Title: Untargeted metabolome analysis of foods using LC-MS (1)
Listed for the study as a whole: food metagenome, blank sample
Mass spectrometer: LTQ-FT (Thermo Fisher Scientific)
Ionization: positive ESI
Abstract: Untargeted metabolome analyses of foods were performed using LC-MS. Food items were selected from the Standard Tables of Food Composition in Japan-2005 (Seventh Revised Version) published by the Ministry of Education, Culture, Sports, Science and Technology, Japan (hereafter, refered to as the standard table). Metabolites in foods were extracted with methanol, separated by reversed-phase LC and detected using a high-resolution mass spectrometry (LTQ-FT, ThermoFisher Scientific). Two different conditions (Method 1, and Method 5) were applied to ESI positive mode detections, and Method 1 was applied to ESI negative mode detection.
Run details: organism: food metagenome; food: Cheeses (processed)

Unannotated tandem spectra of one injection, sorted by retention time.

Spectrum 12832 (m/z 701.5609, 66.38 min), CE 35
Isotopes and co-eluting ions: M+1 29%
[686.269, 0.09]
[684.411, 0.07]
[683.315, 0.56]
[679.295, 0.05]
[643.944, 0.12]
[587.608, 0.07]
[569.841, 0.05]
[509.443, 0.10]
[508.709, 0.04]
[482.886, 0.08]
[365.432, 0.49]
[364.321, 1.00]
[338.316, 0.19]
[337.393, 0.22]

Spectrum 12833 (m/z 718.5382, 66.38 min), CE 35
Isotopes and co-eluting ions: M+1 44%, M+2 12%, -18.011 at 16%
[701.378, 0.16]
[683.714, 0.16]
[627.214, 0.05]
[621.383, 0.06]
[578.542, 1.00]
[577.585, 1.00]

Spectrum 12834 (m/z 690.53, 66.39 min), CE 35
[672.381, 0.04]
[665.008, 0.12]
[663.500, 0.05]
[549.504, 1.00]
[295.914, 0.06]

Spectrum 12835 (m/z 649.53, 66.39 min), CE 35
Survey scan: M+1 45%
[640.435, 0.20]
[632.703, 0.10]
[631.775, 0.09]
[630.849, 0.13]
[613.252, 0.27]
[603.355, 0.17]
[602.538, 0.53]
[577.450, 0.21]
[561.776, 0.59]
[559.055, 0.16]
[522.806, 0.14]
[517.175, 0.14]
[509.342, 0.17]
[461.422, 0.08]
[443.292, 0.09]
[413.116, 0.20]
[353.653, 0.13]
[325.020, 0.07]
[211.192, 0.08]
[184.029, 1.00]

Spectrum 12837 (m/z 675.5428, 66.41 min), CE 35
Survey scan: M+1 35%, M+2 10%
[660.719, 0.19]
[658.771, 0.07]
[657.695, 1.00]
[644.330, 0.09]
[643.674, 0.16]
[641.858, 0.08]
[639.476, 0.47]
[620.686, 0.19]
[617.213, 0.11]
[597.261, 0.04]
[595.353, 0.05]
[555.345, 0.11]
[540.525, 0.22]
[510.418, 0.06]
[507.078, 0.09]
[489.203, 0.05]
[417.241, 0.06]
[368.347, 0.08]

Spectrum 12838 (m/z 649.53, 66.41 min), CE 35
[631.439, 0.87]
[621.919, 0.46]
[618.478, 0.44]
[605.605, 0.44]
[569.593, 0.44]
[567.456, 0.31]
[490.686, 0.11]
[475.214, 0.49]
[450.057, 0.64]
[429.368, 0.26]
[334.271, 0.90]
[215.107, 0.16]
[184.232, 1.00]

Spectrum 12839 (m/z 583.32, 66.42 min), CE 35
[569.843, 0.08]
[566.605, 0.07]
[565.230, 1.00]
[550.257, 0.30]
[548.540, 0.09]
[547.447, 0.04]
[540.528, 0.14]
[517.471, 0.09]
[500.850, 0.25]
[497.377, 0.16]
[496.349, 0.07]
[469.530, 0.09]
[438.322, 0.09]
[393.472, 0.09]
[353.322, 0.11]
[341.404, 0.38]
[323.364, 0.09]
[299.215, 0.08]
[263.236, 0.07]
[248.134, 0.07]

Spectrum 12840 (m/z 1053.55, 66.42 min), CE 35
[1037.696, 0.11]
[888.532, 0.32]
[887.500, 0.21]
[860.663, 0.04]
[817.378, 0.06]
[807.542, 0.30]
[806.676, 0.09]
[789.494, 0.07]
[740.343, 0.10]
[736.609, 1.00]
[735.479, 0.59]
[639.055, 0.04]
[570.200, 0.05]
[563.285, 0.06]
[491.307, 0.19]
[382.253, 0.04]

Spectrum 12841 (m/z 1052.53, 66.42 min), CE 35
[1030.996, 0.06]
[1028.259, 0.18]
[1026.791, 0.16]
[1006.250, 0.05]
[971.643, 0.04]
[887.411, 0.28]
[882.842, 0.05]
[869.315, 0.08]
[816.432, 0.06]
[806.443, 0.23]
[770.234, 0.04]
[735.476, 1.00]
[689.228, 0.04]
[641.812, 0.07]
[570.265, 0.05]
[491.584, 0.04]
[392.321, 0.05]
[326.127, 0.05]

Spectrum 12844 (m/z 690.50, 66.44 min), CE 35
[672.560, 0.06]
[664.052, 0.08]
[618.516, 0.05]
[607.604, 0.11]
[549.607, 1.00]

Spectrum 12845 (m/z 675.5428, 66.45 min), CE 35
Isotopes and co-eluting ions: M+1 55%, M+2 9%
[667.188, 0.43]
[658.354, 1.00]
[642.152, 0.11]
[631.365, 0.04]
[615.660, 0.11]
[609.109, 0.06]
[589.289, 0.10]
[573.107, 0.06]
[563.335, 0.10]
[535.248, 0.07]
[529.076, 0.35]
[439.757, 0.06]
[379.382, 0.11]
[368.405, 0.22]
[319.324, 0.13]
[298.345, 0.06]
[281.286, 0.14]

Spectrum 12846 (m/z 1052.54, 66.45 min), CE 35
[1034.607, 0.10]
[1032.792, 0.29]
[1030.852, 0.16]
[952.034, 0.04]
[887.571, 0.86]
[806.435, 0.30]
[788.470, 0.10]
[735.464, 1.00]
[734.769, 0.05]
[625.533, 0.06]
[570.437, 0.09]
[562.280, 0.06]
[491.316, 0.25]
[471.306, 0.04]
[463.360, 0.05]
